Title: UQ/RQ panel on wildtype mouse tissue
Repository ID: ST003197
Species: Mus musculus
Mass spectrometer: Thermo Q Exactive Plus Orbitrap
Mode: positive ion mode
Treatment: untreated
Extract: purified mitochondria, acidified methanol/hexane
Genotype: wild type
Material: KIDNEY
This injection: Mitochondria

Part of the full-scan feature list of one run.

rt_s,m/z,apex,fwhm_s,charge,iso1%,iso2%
329,898.740,8.5e4,18,-,-,-
329,940.801,7.7e4,13,1,71,-
329,812.633,7.0e4,4,-,-,-
330,840.709,1.2e5,11,-,-,-
331,942.770,1.5e5,4,-,-,-
331,909.706,1.5e5,16,1,64,-
331,841.696,1.3e5,16,1,50,-
331,878.738,1.3e5,2,1,64,-
331,943.761,1.1e5,5,-,-,-
331,883.695,1.1e5,10,-,-,-
331,882.775,6.8e4,7,-,-,-
331,621.444,6.3e4,283,-,-,-
331,947.721,5.6e4,7,-,-,-
331,907.653,5.0e4,4,-,-,-
331,964.688,4.0e4,6,-,-,-
331,884.716,8.0e4,13,-,-,-
331,924.751,6.0e4,2,-,-,-
332,610.614,6.5e4,9,-,-,-
332,796.539,4.7e4,4,-,-,-
332,696.658,4.4e4,12,-,-,-
332,917.815,1.2e5,3,-,-,-
332,786.485,5.7e4,14,-,-,-
332,600.470,5.6e4,87,-,-,-
332,972.774,5.4e4,9,-,-,-
333,989.698,1.6e5,4,1,67,41
333,935.715,8.3e4,16,-,-,-
333,736.549,7.6e4,7,1,57,-
333,882.757,6.3e4,3,-,-,-
333,774.554,6.2e4,21,-,-,-
333,794.505,5.0e4,8,-,-,-
333,927.779,4.2e4,6,-,-,-
333,655.496,4.2e4,11,-,-,-
334,994.788,1.3e5,5,1,79,40
334,804.563,6.0e4,13,-,-,-
335,940.693,5.0e4,3,-,-,-
335,740.609,1.1e5,2,1,59,-
336,939.673,8.0e4,6,-,-,-
336,907.671,4.0e4,4,-,-,-
337,965.696,1.6e5,4,1,64,37
337,913.662,6.0e4,2,-,-,-
338,610.598,6.2e4,12,-,-,-
339,631.633,5.0e4,14,-,-,-
339,658.505,4.1e4,38,-,-,-
339,660.492,4.4e4,132,-,-,-
340,645.490,9.1e4,6,1,44,18
340,713.551,7.9e4,5,1,60,-
340,837.608,5.9e4,52,1,39,-
340,659.506,5.6e4,6,-,-,-
340,671.507,5.3e4,4,-,-,-
340,622.651,3.9e4,6,-,-,-
341,603.440,6.8e4,4,-,-,-
341,672.527,6.0e4,278,1,46,-
344,847.678,1.2e5,5,-,-,-
344,889.650,6.5e4,10,1,69,-
344,848.671,6.4e4,4,-,-,-
344,863.636,5.6e4,4,-,-,-
344,902.708,4.1e4,5,1,40,-
345,975.740,8.5e4,6,1,60,33
346,970.787,1.3e5,6,1,70,-
346,991.715,4.1e4,7,1,82,-
347,796.658,1.2e5,4,-,-,-
347,924.778,1.1e5,14,-,-,-
347,834.727,7.6e4,6,1,55,-
347,860.744,5.5e4,7,1,55,-
347,840.761,4.9e4,4,1,57,-
347,857.765,4.6e4,6,1,44,-
348,621.630,8.3e4,9,1,61,16
348,965.691,7.7e4,5,1,71,-
348,913.729,6.8e4,14,-,-,-
348,610.609,5.9e4,18,-,-,-
348,887.721,4.4e4,18,-,-,-
348,919.751,1.3e5,7,-,-,-
348,817.458,6.8e4,3,-,-,-
348,846.738,5.3e4,10,-,-,-
348,883.763,4.0e4,4,-,-,-
350,862.755,1.5e5,8,-,-,-
350,867.715,8.0e4,5,-,-,-
350,863.778,6.6e4,6,-,-,-
350,932.797,4.7e4,7,-,-,-
350,845.728,8.8e4,12,-,-,-
350,692.695,8.7e4,7,1,49,-
350,832.587,8.3e4,48,-,-,-
350,937.732,6.3e4,15,1,74,-
350,840.785,5.6e4,5,-,-,-
350,648.631,4.1e4,28,-,-,-
351,804.563,6.1e4,48,1,54,-
351,909.683,4.6e4,7,1,70,-
352,912.735,7.0e4,18,-,-,-
352,994.786,7.0e4,6,1,65,-
352,886.736,5.5e4,12,-,-,-
352,796.533,5.0e4,6,-,-,-
352,972.802,1.3e5,6,1,70,30
352,644.496,6.7e4,301,-,-,-
352,883.789,4.7e4,7,-,-,-
353,794.510,6.5e4,5,-,-,-
353,636.668,1.2e5,6,1,53,-
353,696.650,4.0e4,22,-,-,-
354,678.676,9.9e4,9,1,45,14
354,919.839,8.5e4,4,-,-,-
354,774.552,7.9e4,47,-,-,-
354,882.761,7.1e4,7,1,75,-
354,744.576,4.5e4,39,-,-,-
354,795.495,4.1e4,22,-,-,-
354,839.769,3.9e4,8,-,-,-
354,956.851,3.9e4,7,-,-,-
355,660.668,5.9e4,10,1,54,-
355,856.737,9.5e4,7,1,69,26
355,830.724,4.4e4,9,1,65,-
355,770.574,4.1e4,8,1,46,-
356,996.803,7.7e4,9,1,63,-
356,885.707,5.7e4,11,-,-,-
356,932.811,4.7e4,9,1,48,-
356,911.717,9.9e4,17,-,-,-
356,628.602,8.8e4,9,1,43,-
356,613.613,4.9e4,52,-,-,-
356,938.759,4.8e4,6,-,-,-
357,816.602,4.8e4,36,-,-,-
358,906.803,6.1e4,10,1,55,-
360,822.680,4.3e4,4,-,-,-
360,602.595,4.0e4,9,-,-,-
360,880.773,4.0e4,8,1,81,-
360,889.658,8.6e4,7,-,-,-
360,873.691,8.1e4,6,1,62,-
360,773.424,6.2e4,15,-,-,-
360,796.540,4.8e4,28,-,-,-
361,886.739,4.4e4,4,-,-,-
362,909.773,4.5e4,7,-,-,-
363,861.676,7.7e4,6,-,-,-
363,959.694,4.7e4,4,-,-,-
363,908.789,4.1e4,13,-,-,-
364,839.651,6.5e4,9,-,-,-
365,823.680,9.3e4,7,1,63,21
365,959.678,5.8e4,7,-,-,-
365,600.481,4.7e4,3,-,-,-
366,792.717,6.3e4,7,1,49,-
367,869.718,6.5e4,8,-,-,-
368,837.604,4.1e4,9,1,55,-
368,688.521,5.3e4,257,-,-,-
368,894.665,4.8e4,5,-,-,-
368,779.150,4.3e4,6,1,75,70
369,634.454,8.7e4,279,-,-,-
369,933.666,5.1e4,9,-,-,-
369,616.464,4.7e4,282,-,-,-
369,864.777,4.6e4,11,-,-,-
370,642.514,4.3e4,77,-,-,-
371,836.746,4.0e4,6,1,62,-
371,926.797,5.0e4,14,-,-,-
372,913.728,4.8e4,11,-,-,-
372,939.743,4.6e4,10,-,-,-
372,909.782,4.0e4,5,-,-,-
373,972.802,6.3e4,6,1,70,-
373,894.831,5.9e4,9,-,-,-
373,916.806,5.0e4,15,-,-,-
374,918.842,1.3e5,6,1,67,-
374,944.693,7.4e4,6,1,93,-
374,893.816,1.1e5,6,-,-,-
374,790.560,5.8e4,7,-,-,-
374,600.471,5.0e4,23,-,-,-
374,822.619,4.2e4,6,-,-,-
376,974.819,7.3e4,8,1,80,-
376,979.770,5.2e4,8,1,78,-
377,810.598,1.3e5,41,-,-,-
377,817.455,7.5e4,73,-,-,-
377,794.510,7.0e4,23,1,53,-
377,610.620,5.3e4,7,-,-,-
377,905.703,4.0e4,6,-,-,-
377,832.744,3.9e4,6,1,58,-
378,858.765,1.0e5,7,1,62,-
378,884.779,8.9e4,9,-,-,-
378,889.724,6.5e4,9,-,-,-
378,879.693,3.9e4,4,-,-,-
382,794.489,6.9e4,6,-,-,-
385,969.729,1.5e5,7,1,72,36
385,790.554,5.3e4,9,-,-,-
385,876.662,5.0e4,7,-,-,-
385,918.687,9.8e4,7,-,-,-
385,946.710,4.7e4,7,-,-,-
385,980.847,4.0e4,4,1,86,-
387,796.520,4.8e4,55,-,-,-
387,753.514,3.9e4,60,-,-,-
389,961.696,7.7e4,14,1,74,55
389,862.709,6.6e4,4,1,85,-
390,604.608,6.0e4,8,1,38,-
390,602.519,4.1e4,6,-,-,-
391,601.525,1.3e5,6,-,-,-
393,808.601,1.1e5,139,-,-,-
393,841.681,8.1e4,13,-,-,-
393,790.569,4.8e4,4,-,-,-
395,880.754,5.7e4,10,-,-,-
396,841.674,9.9e4,6,1,58,29
396,935.685,7.9e4,13,1,69,-
401,840.700,4.7e4,7,-,-,-
403,950.825,1.5e5,20,1,75,41
403,794.510,5.7e4,25,-,-,-
403,832.588,4.8e4,29,-,-,-
403,809.589,4.6e4,38,-,-,-
403,927.815,4.1e4,10,-,-,-
404,945.729,1.3e5,15,1,70,32
404,790.554,5.6e4,22,-,-,-
406,976.843,4.1e4,17,1,85,-
